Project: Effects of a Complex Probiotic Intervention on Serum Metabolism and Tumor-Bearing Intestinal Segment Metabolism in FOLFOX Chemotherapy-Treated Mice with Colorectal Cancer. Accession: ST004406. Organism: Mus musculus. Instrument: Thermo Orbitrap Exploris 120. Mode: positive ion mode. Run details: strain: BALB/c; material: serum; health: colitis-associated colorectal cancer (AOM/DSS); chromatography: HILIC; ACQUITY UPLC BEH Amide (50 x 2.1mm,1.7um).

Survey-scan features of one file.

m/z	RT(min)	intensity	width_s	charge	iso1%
791.387	4.63	5.7e4	7	-	-
446.136	4.63	5.6e4	20	-	-
280.092	4.63	5.2e4	13	-	-
304.162	4.64	5.1e5	8	1	11
262.051	4.64	3.5e5	7	-	-
217.155	4.64	1.2e5	22	-	-
1090.543	4.64	1.2e5	33	-	-
178.059	4.64	1.2e5	31	-	-
430.162	4.64	7.9e4	37	-	-
1091.915	4.64	7.8e4	12	-	-
1089.913	4.64	5.0e4	11	-	-
1091.663	4.64	5.0e4	13	-	-
1097.413	4.64	4.7e4	11	2	107
885.394	4.64	4.6e4	3	-	-
1092.544	4.65	1.9e5	15	1	88
239.001	4.65	1.1e5	21	-	-
1093.916	4.65	9.7e4	22	1	61
1090.292	4.65	9.2e4	9	-	-
402.098	4.65	8.0e4	24	-	-
1090.163	4.65	7.9e4	9	-	-
1098.037	4.65	6.8e4	13	2	90
194.033	4.65	5.1e4	30	-	-
1092.670	4.67	2.4e5	26	1	59
1093.293	4.67	1.8e5	32	2	67
1092.418	4.67	1.7e5	10	-	-
1092.292	4.67	1.3e5	9	-	-
1090.415	4.67	1.1e5	17	1	38
241.031	4.67	8.1e4	23	-	-
1094.164	4.67	7.8e4	13	2	94
974.150	4.67	7.6e4	27	-	-
1098.288	4.67	7.4e4	24	-	-
316.979	4.67	6.8e4	24	-	-
276.155	4.68	3.0e5	10	-	-
1092.165	4.68	1.1e5	12	-	-
1091.167	4.68	9.5e4	28	-	-
1094.039	4.68	8.5e4	19	2	68
1090.038	4.68	7.1e4	13	-	-
297.022	4.68	6.4e4	20	-	-
976.369	4.68	5.1e4	21	-	-
221.150	4.69	6.8e5	14	1	8
156.083	4.69	1.5e5	35	-	-
1092.041	4.69	1.0e5	16	-	-
974.038	4.69	7.4e4	15	-	-
1091.788	4.69	5.8e4	16	-	-
345.077	4.69	4.6e4	5	-	-
289.140	4.71	1.9e5	31	1	16
427.095	4.71	9.5e4	19	-	-
1096.040	4.71	8.3e4	27	-	-
1096.413	4.71	6.2e4	33	-	-
1098.787	4.71	5.6e4	11	-	-
375.224	4.72	5.0e5	2	-	-
204.147	4.72	8.2e4	17	-	-
969.817	4.72	6.9e4	31	-	-
976.482	4.72	4.8e4	15	-	-
156.085	4.75	1.8e5	56	-	-
307.150	4.75	1.0e5	19	-	-
1095.416	4.75	1.0e5	28	2	93
973.929	4.75	7.3e4	19	-	-
969.705	4.75	5.5e4	34	-	-
1096.664	4.75	5.2e4	13	-	-
352.909	4.75	5.1e4	36	-	-
242.642	4.76	9.5e5	4	2	25
484.277	4.76	1.8e5	3	-	-
1095.541	4.76	1.0e5	25	-	-
186.099	4.76	9.4e4	28	-	-
1096.787	4.76	5.2e4	15	2	85
974.372	4.76	4.9e4	28	-	-
116.071	4.77	2.1e6	4	-	-
110.071	4.77	1.8e6	29	1	5
95.060	4.77	1.0e5	71	-	-
82.053	4.77	7.0e4	50	-	-
969.929	4.77	5.6e4	7	-	-
876.938	4.77	5.3e4	13	-	-
1100.662	4.77	5.2e4	7	-	-
613.158	4.77	5.2e4	19	-	-
139.050	4.77	4.6e4	100	-	-
399.145	4.78	9.6e4	25	-	-
157.074	4.80	2.4e5	55	-	-
156.087	4.80	1.7e5	12	-	-
175.144	4.80	9.3e4	46	-	-
205.155	4.81	4.4e5	16	1	10
70.065	4.81	3.8e5	5	-	-
171.096	4.81	2.3e5	62	-	-
158.081	4.81	1.2e5	63	-	-
220.926	4.81	5.9e4	31	-	-
218.150	4.82	1.9e5	14	-	-
1094.415	4.82	5.9e4	30	-	-
159.113	4.82	5.5e4	80	-	-
172.108	4.82	5.4e4	22	-	-
142.948	4.82	4.7e4	27	-	-
976.593	4.82	4.6e4	13	-	-
115.087	4.84	1.1e6	27	1	6
279.686	4.84	1.1e5	6	2	44
160.108	4.84	5.0e4	7	-	-
1093.169	4.85	2.4e5	36	-	-
876.737	4.85	7.7e4	24	-	-
143.118	4.85	5.1e4	5	-	-
126.091	4.85	5.0e4	8	-	-
188.139	4.86	8.3e5	13	-	-
70.065	4.86	4.5e5	26	-	-
200.023	4.86	7.0e4	63	-	-
156.113	4.86	4.6e4	42	-	-
158.165	4.87	7.2e4	74	-	-
972.151	4.87	5.4e4	22	1	77
177.123	4.89	2.3e5	52	-	-
1091.538	4.89	7.0e4	23	-	-
191.139	4.90	2.0e6	18	1	10
189.135	4.90	1.1e6	23	1	8
174.124	4.90	4.2e5	14	-	-
240.111	4.90	3.4e5	3	-	-
1092.920	4.90	2.5e5	34	-	-
1090.668	4.90	1.4e5	20	1	33
1091.043	4.90	1.2e5	29	-	-
874.338	4.90	8.5e4	20	2	82
175.129	4.91	4.1e5	20	-	-
175.127	4.91	2.5e5	13	-	-
1093.045	4.91	2.2e5	38	-	-
175.106	4.91	1.9e5	8	1	18
260.197	4.91	1.6e5	4	-	-
971.486	4.91	1.4e5	35	-	-
521.272	4.91	1.3e5	7	-	-
521.021	4.91	1.1e5	6	2	60
874.638	4.91	9.8e4	12	-	-
973.488	4.91	8.8e4	20	-	-
971.263	4.91	8.7e4	9	-	-
197.101	4.91	6.9e4	19	-	-
145.097	4.91	5.4e4	73	-	-
204.134	4.91	5.0e4	19	-	-
157.108	4.92	1.4e5	23	-	-
874.438	4.92	9.5e4	29	-	-
973.376	4.92	6.2e4	38	3	99
274.013	4.92	5.0e4	27	-	-
971.375	4.94	1.1e5	16	-	-
971.929	4.94	8.2e4	13	-	-
216.134	4.94	7.7e4	75	-	-
319.161	4.95	3.0e5	21	1	15
158.092	4.95	3.0e5	24	-	-
130.097	4.95	2.5e5	26	-	-
1093.417	4.95	1.7e5	34	-	-
876.340	4.95	1.6e5	16	-	-
971.597	4.95	1.6e5	28	-	-
876.440	4.95	1.1e5	25	-	-
972.040	4.95	8.8e4	17	-	-
169.095	4.95	8.8e4	12	-	-
874.237	4.95	7.3e4	10	-	-
973.266	4.95	6.8e4	31	3	115
260.172	4.95	6.2e4	14	-	-
876.837	4.95	6.1e4	17	-	-
176.116	4.96	7.0e5	24	-	-
272.018	4.96	1.2e5	37	-	-
876.141	4.96	1.2e5	27	2	89
144.102	4.96	1.2e5	37	-	-
874.538	4.96	1.1e5	9	-	-
973.819	4.96	1.1e5	27	-	-
876.040	4.96	1.1e5	20	2	98
191.077	4.96	1.1e5	13	-	-
971.818	4.96	9.5e4	32	-	-
1091.291	4.96	7.6e4	11	-	-
974.261	4.96	6.3e4	34	-	-
148.110	4.96	5.8e4	15	-	-
1097.788	4.96	5.7e4	7	-	-
1038.897	4.96	5.5e4	22	-	-
1092.795	4.97	2.8e5	33	-	-
129.102	4.97	2.3e5	60	-	-
1090.792	4.97	1.8e5	21	-	-
156.070	4.97	1.6e5	7	-	-
876.240	4.97	1.4e5	20	-	-
1038.772	4.97	7.6e4	20	-	-
969.596	4.97	6.3e4	11	-	-
1094.668	4.97	6.0e4	8	-	-
972.261	4.97	5.6e4	11	-	-
130.086	4.99	1.9e6	20	1	6
84.081	4.99	5.7e5	20	-	-
1090.918	4.99	1.3e5	32	-	-
391.961	4.99	8.0e4	38	-	-
253.096	4.99	6.5e4	25	-	-
875.941	5.00	7.0e4	14	-	-
175.179	5.00	6.5e4	22	-	-
357.250	5.01	5.2e5	5	1	21
297.145	5.01	1.0e5	35	-	-
179.129	5.01	9.3e4	5	-	-
971.708	5.02	1.2e5	14	-	-
273.145	5.02	6.6e4	21	-	-
1094.792	5.02	5.5e4	11	-	-
1097.914	5.02	4.7e4	11	-	-
161.128	5.04	2.0e6	14	1	8
208.156	5.04	1.8e5	14	-	-
263.176	5.04	5.9e4	98	-	-
108.044	5.04	4.8e4	48	-	-
876.939	5.04	4.7e4	9	-	-
175.100	5.05	5.4e4	25	-	-
969.482	5.05	5.3e4	31	-	-
309.166	5.06	1.9e6	27	1	13
369.250	5.06	1.0e5	5	-	-
106.086	5.07	1.6e5	99	-	-
874.739	5.07	7.9e4	38	-	-
1039.021	5.07	5.9e4	11	-	-
1038.646	5.07	4.6e4	19	-	-
98.060	5.09	8.1e4	84	-	-
175.143	5.10	7.5e5	9	1	13
298.187	5.10	2.1e5	12	-	-
151.626	5.10	1.3e5	6	-	-
109.076	5.11	1.1e5	73	-	-
228.090	5.11	9.5e4	36	-	-
1097.665	5.11	4.9e4	4	-	-
104.071	5.12	5.1e5	96	-	-
74.060	5.12	4.5e5	79	-	-
72.081	5.12	3.2e5	85	-	-
156.069	5.12	1.3e5	12	-	-
151.062	5.12	8.9e4	101	-	-
92.071	5.12	5.2e4	75	-	-
152.071	5.14	1.5e5	119	-	-
197.988	5.16	1.1e5	58	-	-
223.045	5.16	6.6e4	80	-	-
156.091	5.16	4.6e4	17	-	-
175.129	5.18	2.1e5	11	-	-
174.973	5.18	5.8e4	47	-	-
99.092	5.19	8.9e4	38	-	-
246.243	5.19	5.9e4	22	-	-
218.211	5.19	4.7e4	45	-	-
250.178	5.20	1.3e5	52	-	-
127.098	5.20	5.9e4	37	-	-
301.141	5.21	1.2e5	89	1	20
175.133	5.21	1.0e5	16	-	-
317.115	5.21	5.9e4	49	-	-
124.039	5.21	5.5e4	102	-	-
185.128	5.21	4.6e4	102	-	-
97.076	5.23	6.5e5	104	1	6
206.152	5.23	6.3e4	10	-	-
316.188	5.23	5.7e4	31	-	-
122.081	5.24	9.4e5	75	1	5
146.081	5.24	1.9e5	94	-	-
105.070	5.24	4.7e4	44	-	-
120.081	5.25	1.5e5	26	-	-
202.180	5.25	1.1e5	106	-	-
191.154	5.27	7.7e4	23	-	-
165.139	5.27	6.9e4	28	-	-
151.123	5.29	7.4e4	31	-	-
106.065	5.31	5.8e4	42	-	-
177.139	5.32	8.0e4	27	-	-
663.454	5.32	4.9e4	8	1	51
276.207	5.34	5.4e4	18	-	-
205.170	5.39	5.4e4	24	-	-
289.072	5.40	5.3e4	91	-	-
122.081	5.45	8.6e5	7	-	-
130.159	5.45	4.4e5	15	-	-
260.212	5.46	9.1e4	17	-	-
183.149	5.47	5.7e4	29	-	-
382.877	5.47	4.6e4	35	-	-
246.197	5.50	7.6e4	22	-	-
250.988	5.63	1.1e5	25	-	-
338.342	5.68	2.3e5	26	1	27
647.460	5.74	1.3e5	20	1	42
407.229	5.74	1.0e5	45	-	-
445.185	5.78	5.5e4	39	-	-
102.128	5.90	5.4e5	4	-	-
74.097	5.96	1.5e6	7	-	-
102.128	5.97	8.6e5	4	-	-
88.076	5.97	7.8e5	8	-	-
